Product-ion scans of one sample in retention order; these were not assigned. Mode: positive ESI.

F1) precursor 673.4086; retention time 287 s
{"mzs": [169.055, 211.141, 263.045, 263.118, 308.013, 311.131, 315.108, 315.215, 316.104, 317.138, 333.113, 346.062, 357.190, 381.265, 382.273, 383.262, 391.165, 393.235, 403.246, 408.228, 503.257, 504.249, 505.309, 527.322, 528.314, 529.372, 641.531], "intensities": [14, 22, 12, 14, 9, 9, 100, 13, 9, 13, 21, 11, 16, 91, 30, 10, 10, 9, 10, 14, 47, 21, 9, 69, 8, 13, 14]}

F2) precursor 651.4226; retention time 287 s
{"mzs": [85.033, 87.047, 95.093, 97.068, 109.099, 111.119, 112.123, 129.059, 130.140, 135.043, 135.117, 153.131, 154.137, 171.071, 171.143, 172.146, 183.065, 189.153, 197.082, 213.082, 239.097, 240.110, 257.104, 275.119, 294.133, 309.111, 351.072], "intensities": [5, 6, 5, 12, 4, 8, 4, 8, 5, 4, 7, 64, 13, 4, 100, 6, 11, 9, 8, 6, 11, 5, 9, 9, 4, 4, 5]}

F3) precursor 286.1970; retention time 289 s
{"mzs": [146.067, 147.071, 174.053, 175.066, 176.072, 186.058, 187.063, 188.074, 189.083, 200.075, 201.080, 202.091], "intensities": [5, 10, 6, 49, 6, 100, 15, 9, 5, 12, 8, 9]}

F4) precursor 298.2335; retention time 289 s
{"mzs": [105.076, 145.051, 156.078, 158.059, 159.071, 161.079, 172.081, 173.078, 174.090, 184.081, 185.088, 186.091, 196.063, 197.091, 198.095, 200.118, 210.092, 211.095, 212.115, 296.201], "intensities": [11, 11, 12, 9, 100, 7, 50, 8, 7, 40, 43, 41, 17, 11, 10, 25, 13, 14, 7, 27]}

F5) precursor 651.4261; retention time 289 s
{"mzs": [71.047, 83.050, 85.031, 85.072, 95.093, 97.064, 98.074, 111.052, 111.122, 115.078, 135.121, 153.056, 153.130, 154.133, 161.111, 171.067, 171.142, 172.152, 179.079, 189.155, 201.075, 213.091, 239.098, 275.122, 293.131, 341.276, 342.277], "intensities": [5, 6, 5, 5, 5, 7, 4, 5, 5, 7, 6, 17, 100, 10, 5, 5, 58, 4, 6, 18, 5, 5, 5, 5, 9, 5, 7]}

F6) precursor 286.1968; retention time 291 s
{"mzs": [146.063, 147.071, 174.057, 175.067, 176.069, 186.059, 187.061, 188.073, 200.077, 201.082, 202.090, 214.090], "intensities": [17, 7, 10, 44, 4, 100, 15, 24, 12, 5, 9, 5]}

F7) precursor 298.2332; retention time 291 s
{"mzs": [97.992, 105.049, 153.130, 159.072, 160.071, 170.068, 172.082, 173.082, 174.098, 177.080, 184.081, 185.087, 186.089, 187.096, 198.091, 200.073, 210.096, 211.095, 213.119, 214.097, 218.183, 225.111, 242.154, 256.266, 296.207], "intensities": [11, 14, 11, 100, 22, 12, 60, 10, 11, 10, 90, 68, 35, 9, 37, 10, 10, 7, 12, 8, 15, 9, 6, 8, 38]}

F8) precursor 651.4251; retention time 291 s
{"mzs": [85.031, 101.063, 129.058, 135.120, 147.066, 153.056, 153.131, 154.136, 171.068, 171.140, 172.140, 189.152, 239.096, 257.108], "intensities": [6, 5, 8, 13, 6, 5, 100, 5, 8, 69, 6, 11, 12, 4]}

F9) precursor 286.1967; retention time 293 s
{"mzs": [146.067, 147.070, 174.055, 175.067, 186.058, 187.064, 188.074, 189.076, 200.072, 201.084, 202.087, 230.121], "intensities": [7, 11, 10, 65, 100, 6, 23, 5, 14, 5, 13, 4]}

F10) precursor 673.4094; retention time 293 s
{"mzs": [203.014, 211.133, 212.142, 263.055, 315.109, 316.114, 333.115, 357.198, 381.263, 382.265, 478.574, 503.248, 504.255, 519.230, 527.319, 528.318], "intensities": [4, 14, 4, 5, 46, 10, 13, 8, 100, 21, 4, 30, 6, 5, 16, 10]}

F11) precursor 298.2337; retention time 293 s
{"mzs": [144.055, 146.066, 147.069, 158.083, 159.073, 160.077, 168.080, 169.088, 172.080, 172.169, 173.087, 176.075, 184.079, 185.084, 186.088, 187.091, 187.955, 189.061, 197.084, 198.097, 211.115, 214.115, 219.069, 224.126, 296.211], "intensities": [8, 5, 5, 4, 69, 6, 16, 6, 57, 5, 22, 6, 100, 79, 35, 8, 7, 5, 9, 17, 6, 8, 5, 4, 16]}

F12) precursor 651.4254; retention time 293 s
{"mzs": [85.031, 97.069, 99.084, 107.086, 118.848, 135.119, 153.131, 154.134, 165.051, 171.074, 171.140, 172.141, 189.151, 201.075, 239.100, 275.118, 293.125], "intensities": [5, 4, 6, 7, 4, 24, 100, 10, 5, 4, 97, 7, 9, 5, 11, 6, 7]}

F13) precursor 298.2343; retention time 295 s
{"mzs": [158.063, 159.072, 160.075, 168.083, 172.080, 173.079, 184.079, 185.086, 186.091, 198.094, 199.094], "intensities": [5, 57, 13, 10, 30, 7, 100, 36, 22, 8, 5]}

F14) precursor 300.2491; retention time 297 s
{"mzs": [159.071, 160.076, 168.084, 172.080, 173.083, 184.081, 185.087, 186.094, 298.220], "intensities": [52, 11, 5, 38, 7, 31, 21, 11, 100]}

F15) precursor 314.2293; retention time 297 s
{"mzs": [146.064, 158.071, 159.072, 160.075, 172.078, 173.081, 174.058, 175.067, 176.072, 184.078, 186.093, 188.072, 198.091, 202.089, 203.096, 215.092, 245.108, 254.158, 256.174, 272.201, 312.235], "intensities": [11, 8, 43, 12, 18, 5, 13, 70, 7, 14, 9, 28, 8, 14, 5, 5, 8, 5, 4, 5, 100]}

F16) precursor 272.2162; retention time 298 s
{"mzs": [159.077, 172.085, 173.073, 175.075, 182.094, 184.081, 186.086, 270.187], "intensities": [37, 16, 11, 12, 17, 21, 15, 100]}

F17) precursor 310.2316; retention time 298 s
{"mzs": [144.055, 151.054, 159.072, 160.075, 172.079, 173.081, 175.075, 183.067, 184.077, 185.086, 188.081, 196.090, 197.087, 198.096, 200.111, 201.899, 211.112, 212.105, 213.082, 224.117, 256.187, 258.167], "intensities": [9, 6, 95, 9, 100, 14, 7, 7, 19, 28, 7, 7, 8, 26, 9, 6, 8, 5, 6, 11, 9, 6]}

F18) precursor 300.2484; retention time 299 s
{"mzs": [159.070, 160.077, 168.080, 172.079, 184.081, 185.084, 186.090, 187.093, 198.098, 199.100, 298.219], "intensities": [56, 12, 4, 39, 57, 41, 6, 4, 6, 5, 100]}

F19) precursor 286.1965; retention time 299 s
{"mzs": [128.054, 132.081, 146.063, 147.074, 159.088, 162.059, 174.064, 175.066, 176.063, 185.091, 186.060, 187.063, 188.073, 189.786, 200.080, 201.083, 202.089, 203.087, 213.081, 240.179, 254.107, 270.185, 284.185], "intensities": [5, 6, 23, 5, 5, 6, 9, 31, 5, 6, 100, 17, 15, 11, 10, 5, 5, 6, 5, 7, 5, 6, 5]}

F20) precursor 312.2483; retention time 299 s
{"mzs": [93.077, 123.897, 133.050, 146.063, 146.992, 147.062, 158.064, 159.068, 160.081, 162.059, 172.079, 173.084, 175.066, 176.080, 184.079, 185.085, 186.067, 187.099, 188.071, 189.080, 192.076, 196.078, 198.095, 199.100, 202.089, 210.096, 211.104, 212.110, 218.060, 224.107, 239.143, 253.152, 259.110, 268.208, 277.007, 310.220], "intensities": [7, 10, 6, 11, 7, 6, 9, 35, 11, 6, 36, 10, 24, 6, 25, 9, 5, 6, 31, 10, 7, 11, 8, 6, 7, 19, 7, 7, 4, 5, 5, 5, 5, 6, 5, 100]}

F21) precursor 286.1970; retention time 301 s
{"mzs": [146.059, 147.073, 174.064, 175.069, 176.063, 186.058, 187.059, 188.076, 189.076, 200.071, 201.075, 202.092, 205.109, 216.093, 216.163, 217.101, 244.117, 275.904, 284.204], "intensities": [14, 10, 8, 31, 18, 100, 32, 19, 9, 9, 7, 12, 6, 6, 12, 6, 8, 6, 8]}

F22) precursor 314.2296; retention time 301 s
{"mzs": [132.089, 143.009, 146.064, 147.070, 148.068, 158.067, 158.998, 159.076, 162.055, 170.059, 175.065, 179.027, 183.119, 185.091, 186.090, 187.056, 188.074, 189.056, 198.095, 200.073, 209.035, 227.095, 230.044, 231.060, 246.103, 253.082, 258.239, 264.121, 297.344, 298.224, 312.230], "intensities": [14, 13, 15, 15, 22, 37, 19, 54, 25, 15, 79, 15, 13, 18, 16, 37, 44, 14, 15, 23, 18, 21, 15, 21, 16, 13, 25, 13, 15, 16, 100]}

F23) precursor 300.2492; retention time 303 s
{"mzs": [159.071, 160.076, 168.084, 172.080, 173.082, 184.080, 185.086, 186.093, 298.221], "intensities": [99, 6, 7, 52, 17, 59, 22, 16, 100]}

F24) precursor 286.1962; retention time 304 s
{"mzs": [130.067, 147.062, 159.075, 162.059, 172.110, 174.048, 175.067, 176.065, 184.078, 186.059, 187.064, 188.072, 199.056, 200.075, 201.081, 202.092, 214.079, 221.102, 226.097, 258.188], "intensities": [10, 11, 10, 8, 9, 10, 87, 11, 10, 100, 16, 20, 9, 31, 17, 25, 7, 12, 7, 8]}

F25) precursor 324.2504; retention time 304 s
{"mzs": [159.071, 160.077, 163.026, 168.087, 172.079, 173.070, 184.081, 185.091, 186.090, 190.032, 196.072, 197.109, 198.094, 199.095, 200.110, 210.087, 213.110, 255.175, 270.185], "intensities": [42, 12, 13, 16, 43, 24, 100, 19, 58, 20, 20, 17, 66, 42, 28, 20, 18, 22, 13]}

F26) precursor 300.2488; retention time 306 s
{"mzs": [159.074, 168.083, 172.079, 173.090, 176.029, 184.080, 185.084, 186.096, 188.078, 298.220], "intensities": [36, 17, 38, 11, 5, 71, 28, 8, 8, 100]}

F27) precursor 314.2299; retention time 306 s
{"mzs": [85.025, 146.065, 158.067, 159.014, 159.070, 160.069, 163.026, 172.077, 174.060, 175.065, 176.077, 183.016, 186.055, 187.065, 188.074, 190.050, 200.116, 202.098, 209.095, 213.090, 217.092, 221.055, 227.144, 228.095, 229.146, 245.111, 264.132, 272.206, 273.180, 297.337, 312.204], "intensities": [14, 44, 18, 14, 13, 18, 23, 26, 18, 44, 25, 15, 45, 18, 41, 22, 18, 13, 25, 16, 13, 24, 18, 21, 15, 38, 13, 17, 13, 14, 100]}

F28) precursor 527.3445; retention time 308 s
{"mzs": [155.951, 185.022, 187.064, 193.120, 211.133, 212.138, 245.094, 248.057, 281.118, 301.150, 303.122, 357.193, 358.195, 359.193, 364.261, 381.267, 382.275, 399.263, 404.194], "intensities": [4, 6, 8, 7, 60, 12, 6, 6, 5, 7, 6, 61, 8, 4, 5, 100, 21, 8, 8]}

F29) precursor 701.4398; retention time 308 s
{"mzs": [193.129, 199.083, 211.136, 271.182, 297.180, 305.067, 314.951, 315.108, 316.111, 333.121, 350.929, 357.190, 358.203, 359.181, 366.234, 373.159, 377.160, 407.279, 408.286, 409.299, 410.332, 503.242, 525.219, 531.272, 553.343, 555.347, 556.330, 596.358, 698.898, 699.398], "intensities": [5, 4, 13, 7, 6, 6, 5, 58, 7, 18, 4, 8, 4, 10, 6, 5, 8, 64, 14, 12, 6, 28, 5, 13, 22, 13, 8, 5, 4, 100]}

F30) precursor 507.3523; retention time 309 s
{"mzs": [83.044, 93.071, 97.071, 107.091, 111.116, 115.085, 127.039, 135.124, 153.131, 154.142, 171.141, 196.090, 250.180, 300.210, 463.167, 479.259], "intensities": [5, 5, 5, 5, 5, 7, 6, 20, 100, 4, 29, 6, 4, 4, 5, 5]}

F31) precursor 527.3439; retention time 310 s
{"mzs": [165.043, 187.056, 203.187, 211.135, 245.045, 260.190, 264.132, 287.113, 296.335, 298.236, 345.991, 357.195, 357.296, 358.191, 359.834, 381.262, 382.271, 382.756, 383.262], "intensities": [12, 8, 9, 67, 9, 6, 8, 7, 7, 9, 6, 56, 9, 18, 11, 100, 29, 5, 7]}

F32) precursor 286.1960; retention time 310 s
{"mzs": [110.073, 146.064, 147.082, 168.054, 173.074, 175.063, 177.071, 186.057, 187.063, 188.075, 197.082, 200.081, 214.088, 284.344], "intensities": [21, 12, 16, 32, 14, 96, 22, 100, 31, 46, 13, 29, 21, 18]}

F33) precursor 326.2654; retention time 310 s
{"mzs": [83.091, 120.047, 145.054, 146.059, 159.071, 160.079, 170.109, 172.078, 173.085, 176.131, 183.067, 184.077, 185.084, 190.041, 196.090, 198.098, 199.101, 201.112, 213.129, 213.967, 214.116, 224.108, 225.121, 226.126, 256.185, 271.119, 324.238], "intensities": [9, 6, 7, 9, 33, 16, 6, 83, 12, 8, 10, 13, 36, 6, 5, 33, 7, 9, 19, 8, 6, 12, 15, 6, 7, 7, 100]}

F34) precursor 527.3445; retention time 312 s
{"mzs": [168.997, 169.055, 171.017, 187.069, 211.132, 212.136, 219.173, 221.102, 229.145, 246.043, 301.138, 302.156, 311.266, 314.084, 329.196, 357.189, 357.738, 358.188, 381.262, 382.266, 397.226, 453.301, 497.302, 500.919, 517.069, 525.281], "intensities": [9, 14, 6, 21, 100, 15, 7, 9, 8, 8, 7, 7, 8, 7, 5, 62, 4, 11, 63, 25, 5, 9, 10, 10, 13, 8]}

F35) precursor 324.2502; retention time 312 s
{"mzs": [111.085, 145.055, 146.028, 159.072, 160.078, 161.092, 168.087, 169.080, 170.059, 172.078, 173.086, 174.090, 180.087, 183.067, 184.079, 185.085, 186.093, 196.081, 197.082, 198.092, 199.099, 212.106, 214.138, 224.108, 225.117, 226.135, 238.129, 242.159, 249.303, 294.898, 322.225], "intensities": [6, 4, 4, 40, 16, 5, 4, 6, 16, 100, 26, 6, 4, 17, 41, 13, 27, 4, 4, 69, 9, 5, 5, 13, 8, 5, 5, 5, 5, 8, 5]}

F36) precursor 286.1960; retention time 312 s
{"mzs": [135.065, 147.070, 159.071, 160.069, 174.056, 175.061, 186.060, 188.071, 196.117, 200.073, 201.084, 202.089], "intensities": [14, 13, 10, 14, 26, 41, 100, 27, 8, 29, 11, 9]}

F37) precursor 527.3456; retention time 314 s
{"mzs": [169.050, 185.091, 187.058, 189.014, 211.134, 212.137, 245.034, 357.193, 358.195, 381.266, 382.267], "intensities": [5, 4, 12, 4, 68, 9, 4, 72, 9, 100, 17]}

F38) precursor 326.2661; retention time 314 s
{"mzs": [146.031, 159.070, 160.076, 163.075, 170.051, 172.079, 173.094, 180.052, 182.094, 184.080, 186.081, 190.041, 198.103, 199.095, 200.106, 201.112, 212.106, 221.112, 225.118, 226.126, 236.067, 253.153, 256.167, 257.185, 324.235], "intensities": [15, 43, 20, 7, 14, 100, 12, 12, 12, 18, 8, 7, 18, 9, 13, 7, 20, 12, 11, 9, 9, 8, 16, 8, 87]}

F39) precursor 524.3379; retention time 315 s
{"mzs": [85.035, 95.086, 97.067, 135.124, 136.123, 147.070, 153.129, 161.022, 170.051, 171.146, 173.149, 187.062, 189.146, 209.083, 211.133, 212.134, 232.176, 245.044, 245.124, 261.064, 285.054, 302.911, 305.139, 317.130, 326.979, 335.148, 347.130, 348.152, 357.191, 381.265, 391.164, 409.173, 413.150, 423.283, 509.300, 521.354], "intensities": [9, 5, 10, 15, 4, 5, 38, 5, 6, 17, 7, 9, 6, 8, 66, 4, 6, 4, 5, 5, 5, 6, 4, 6, 6, 12, 6, 4, 100, 67, 4, 10, 4, 5, 10, 5]}

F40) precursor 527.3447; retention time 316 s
{"mzs": [116.993, 142.993, 144.078, 169.052, 170.051, 171.050, 183.041, 183.110, 187.058, 193.129, 211.133, 212.132, 239.123, 245.104, 336.406, 357.194, 381.265, 382.271, 393.184, 439.162, 453.274, 485.320, 525.301], "intensities": [7, 6, 5, 9, 6, 6, 5, 7, 10, 4, 100, 7, 5, 5, 6, 78, 74, 19, 4, 5, 4, 6, 5]}

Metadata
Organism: Pseudomonas aeruginosa
Instrument: microTOF LC
Study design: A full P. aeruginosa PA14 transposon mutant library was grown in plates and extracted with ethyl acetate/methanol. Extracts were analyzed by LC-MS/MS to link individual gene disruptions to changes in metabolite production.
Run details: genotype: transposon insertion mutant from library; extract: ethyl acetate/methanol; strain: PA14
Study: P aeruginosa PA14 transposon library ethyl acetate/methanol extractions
